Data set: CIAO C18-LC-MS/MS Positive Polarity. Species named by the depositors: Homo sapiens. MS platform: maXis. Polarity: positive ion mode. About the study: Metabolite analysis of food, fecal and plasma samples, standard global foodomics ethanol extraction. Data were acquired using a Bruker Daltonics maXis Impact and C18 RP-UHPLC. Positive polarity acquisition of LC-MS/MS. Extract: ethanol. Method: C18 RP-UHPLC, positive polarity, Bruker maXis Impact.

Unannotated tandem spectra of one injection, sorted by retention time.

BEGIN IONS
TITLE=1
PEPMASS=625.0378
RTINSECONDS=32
393.9713 2
455.9877 2
475.9951 2
477.9898 5
540.0059 12
558.0167 4
622.0286 100
623.0320 19
END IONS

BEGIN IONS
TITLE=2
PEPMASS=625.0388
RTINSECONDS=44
393.9711 2
455.9884 2
475.9936 2
477.9900 4
540.0062 12
558.0173 4
622.0286 100
623.0315 19
END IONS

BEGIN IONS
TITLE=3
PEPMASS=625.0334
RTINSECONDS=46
393.9713 3
455.9872 2
475.9944 3
477.9893 4
540.0062 12
558.0175 4
622.0290 100
623.0319 19
END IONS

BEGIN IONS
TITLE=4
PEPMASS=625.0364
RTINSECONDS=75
393.9708 3
455.9873 2
475.9943 2
477.9901 5
540.0062 12
558.0164 4
622.0289 100
623.0317 19
END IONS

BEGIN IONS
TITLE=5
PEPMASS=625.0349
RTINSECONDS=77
393.9708 2
455.9891 2
475.9947 3
477.9887 5
540.0059 10
558.0169 4
622.0287 100
623.0314 19
END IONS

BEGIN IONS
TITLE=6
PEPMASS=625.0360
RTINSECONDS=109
393.9712 3
455.9878 2
475.9940 3
477.9883 4
540.0056 12
558.0162 4
622.0282 100
623.0308 19
END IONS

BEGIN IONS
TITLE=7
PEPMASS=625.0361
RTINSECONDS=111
393.9714 2
455.9876 2
475.9937 2
477.9897 4
540.0067 12
558.0166 4
622.0287 100
623.0323 19
END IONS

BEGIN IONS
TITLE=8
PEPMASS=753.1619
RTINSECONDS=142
219.0213 5
237.0365 3
377.0867 11
378.0926 4
399.0159 3
399.0667 100
400.0705 11
401.0711 4
539.9960 3
622.0217 5
709.9346 3
730.9349 3
END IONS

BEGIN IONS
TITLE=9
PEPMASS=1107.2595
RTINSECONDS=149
377.0852 24
378.0800 3
399.0088 2
399.0667 100
400.0695 15
401.0758 8
769.1408 3
775.1424 5
END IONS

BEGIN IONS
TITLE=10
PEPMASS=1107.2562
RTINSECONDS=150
377.0860 16
399.0681 100
400.0688 14
401.0670 4
753.1702 4
769.1266 4
END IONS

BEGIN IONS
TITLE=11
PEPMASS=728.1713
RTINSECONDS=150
163.0396 29
164.0435 2
215.0545 3
355.1041 4
377.0845 100
378.0879 11
END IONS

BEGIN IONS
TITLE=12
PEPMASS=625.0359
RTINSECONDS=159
393.9706 3
455.9878 2
475.9935 3
477.9900 4
540.0062 12
558.0165 4
622.0286 100
623.0314 18
END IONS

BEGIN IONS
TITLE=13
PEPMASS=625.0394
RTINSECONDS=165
393.9716 3
455.9883 2
475.9946 2
477.9895 5
540.0064 12
558.0170 4
622.0286 100
623.0319 19
END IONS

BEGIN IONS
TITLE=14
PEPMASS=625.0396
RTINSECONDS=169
393.9705 2
455.9876 2
475.9933 2
477.9901 4
540.0060 12
558.0169 4
622.0286 100
623.0316 20
END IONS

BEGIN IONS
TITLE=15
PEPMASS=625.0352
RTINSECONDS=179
393.9704 3
455.9868 2
475.9944 3
477.9900 4
540.0060 11
558.0168 4
622.0285 100
623.0314 19
END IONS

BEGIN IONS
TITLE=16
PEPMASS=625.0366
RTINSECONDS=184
393.9729 3
455.9875 2
475.9940 3
477.9901 5
540.0064 13
558.0162 4
622.0289 100
623.0317 19
END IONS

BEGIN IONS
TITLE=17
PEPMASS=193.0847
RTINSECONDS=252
105.0723 5
107.0494 34
108.0518 11
133.0661 6
135.0444 100
END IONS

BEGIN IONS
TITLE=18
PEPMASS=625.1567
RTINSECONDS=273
393.9714 3
455.9868 2
475.9955 3
477.9896 5
540.0058 13
541.0094 2
558.0164 4
622.0286 100
623.0319 24
END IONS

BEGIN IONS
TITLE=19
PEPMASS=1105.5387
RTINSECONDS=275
283.1213 4
622.0306 4
1105.5360 100
END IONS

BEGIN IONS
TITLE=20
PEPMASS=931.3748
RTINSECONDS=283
123.0422 11
405.1040 17
407.1170 18
433.0860 6
449.0872 17
451.1037 36
452.1126 7
503.2552 5
521.2700 7
769.3351 11
770.3182 5
887.3812 7
888.3759 7
931.3782 100
END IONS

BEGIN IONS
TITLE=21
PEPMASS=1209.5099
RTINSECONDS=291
127.0438 3
147.0662 8
249.0624 5
449.0948 7
451.1072 14
468.2048 8
781.3943 13
782.4022 4
783.4106 18
784.4259 4
799.4080 7
1165.5210 4
1166.5203 5
1209.5123 100
END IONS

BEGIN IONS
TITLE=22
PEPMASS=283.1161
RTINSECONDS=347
84.9603 9
97.0644 10
111.0833 10
121.1036 7
123.0807 16
124.0156 9
167.0364 31
179.1075 7
193.1240 9
209.0775 10
242.0567 100
270.0531 36
END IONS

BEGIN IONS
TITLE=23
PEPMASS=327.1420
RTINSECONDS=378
133.0645 9
136.0151 10
154.0250 6
240.0803 11
268.0738 100
269.0777 7
271.0619 5
285.0741 8
296.0684 96
297.0702 9
299.0548 6
313.0714 6
314.0779 28
315.0800 6
END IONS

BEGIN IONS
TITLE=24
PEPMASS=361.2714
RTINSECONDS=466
99.0444 6
108.0352 5
109.0629 6
121.1006 5
123.0401 6
123.1160 9
125.0930 8
139.0087 6
157.0194 8
191.0675 5
361.2723 100
END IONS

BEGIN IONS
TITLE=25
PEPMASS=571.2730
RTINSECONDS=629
123.0419 100
137.0578 70
179.0692 35
181.0828 49
193.0837 37
195.0986 33
197.0790 54
209.0800 64
223.0950 52
237.1102 48
295.1507 50
311.1481 47
323.1451 39
329.1585 40
END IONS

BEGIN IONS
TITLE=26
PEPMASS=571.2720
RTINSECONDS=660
123.0425 100
137.0582 46
181.0836 70
197.0793 71
209.0806 76
237.1113 60
251.1267 47
253.1036 37
267.1204 37
295.1512 50
311.1458 69
327.1400 40
329.1572 55
569.4888 37
END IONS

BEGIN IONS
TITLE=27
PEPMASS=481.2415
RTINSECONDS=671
121.0626 17
123.0427 32
123.0798 16
137.0571 18
179.0678 23
181.0836 23
195.0985 22
224.1190 37
225.1266 19
237.1096 46
251.1265 17
254.1557 20
277.1420 23
479.2801 100
END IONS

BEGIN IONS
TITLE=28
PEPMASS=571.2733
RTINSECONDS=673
123.0432 100
123.0809 44
137.0580 40
181.0825 41
195.0986 34
197.0788 42
209.0798 39
223.0966 34
237.1122 48
267.1216 34
311.1475 25
323.1469 34
329.1555 31
569.3027 30
END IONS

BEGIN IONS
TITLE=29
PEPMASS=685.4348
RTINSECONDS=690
123.0421 8
123.0796 3
137.0581 4
181.0836 4
195.0983 3
197.0782 5
209.0793 4
237.1094 4
255.1209 3
311.1492 4
323.1496 5
325.1622 3
381.1875 3
685.4353 100
END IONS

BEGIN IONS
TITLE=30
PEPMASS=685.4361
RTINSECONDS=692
123.0427 3
137.0597 2
193.0825 1
209.0797 3
237.1122 2
251.1272 1
255.1211 2
311.1501 1
329.1581 1
367.1729 1
369.1862 2
381.1882 1
683.5948 2
685.4357 100
END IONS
